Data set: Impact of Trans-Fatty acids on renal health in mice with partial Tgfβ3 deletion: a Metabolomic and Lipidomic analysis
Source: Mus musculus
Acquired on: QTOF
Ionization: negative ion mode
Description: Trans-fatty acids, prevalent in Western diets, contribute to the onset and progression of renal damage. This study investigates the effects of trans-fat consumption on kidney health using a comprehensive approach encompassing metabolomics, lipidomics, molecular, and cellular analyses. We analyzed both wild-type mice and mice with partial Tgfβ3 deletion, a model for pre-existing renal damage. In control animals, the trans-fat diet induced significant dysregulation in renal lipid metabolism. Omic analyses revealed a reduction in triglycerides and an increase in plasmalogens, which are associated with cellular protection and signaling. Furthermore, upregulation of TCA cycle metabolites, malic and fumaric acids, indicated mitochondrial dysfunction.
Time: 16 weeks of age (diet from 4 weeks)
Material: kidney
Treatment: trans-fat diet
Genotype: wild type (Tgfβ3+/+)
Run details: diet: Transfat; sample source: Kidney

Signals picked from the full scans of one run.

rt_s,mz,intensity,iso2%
892,984.470,2.0e3,-
892,1016.500,1.6e3,-
892,1030.470,1.5e3,-
893,985.475,3.0e3,38
893,1021.520,2.1e3,-
893,1053.462,1.6e3,-
893,1015.508,1.3e3,-
893,936.432,1.3e3,-
893,1004.046,1.1e3,-
893,180.918,1.0e3,-
893,975.511,9.9e2,-
894,858.490,2.6e3,-
894,867.436,2.3e3,-
894,1052.457,1.3e3,-
894,114.949,1.0e3,-
895,853.466,1.1e3,-
895,935.429,9.8e2,-
896,868.441,2.8e3,34
896,816.572,1.5e3,-
896,852.481,1.0e3,-
897,840.582,2.0e3,-
897,1015.525,1.4e3,-
897,859.494,1.1e3,-
898,1023.510,1.0e3,-
899,1095.494,1.1e3,-
899,1054.474,9.5e2,-
900,110.983,1.6e3,-
900,188.948,1.1e3,-
901,1050.500,1.8e3,-
901,988.534,1.2e3,-
902,966.104,2.3e3,-
902,769.531,1.1e3,-
902,950.553,1.1e3,-
902,1052.478,1.0e3,-
902,965.136,1.0e3,-
903,108.989,1.3e3,-
904,966.537,1.7e3,-
904,1041.548,1.1e3,-
905,253.919,3.1e3,-
905,375.951,1.3e3,-
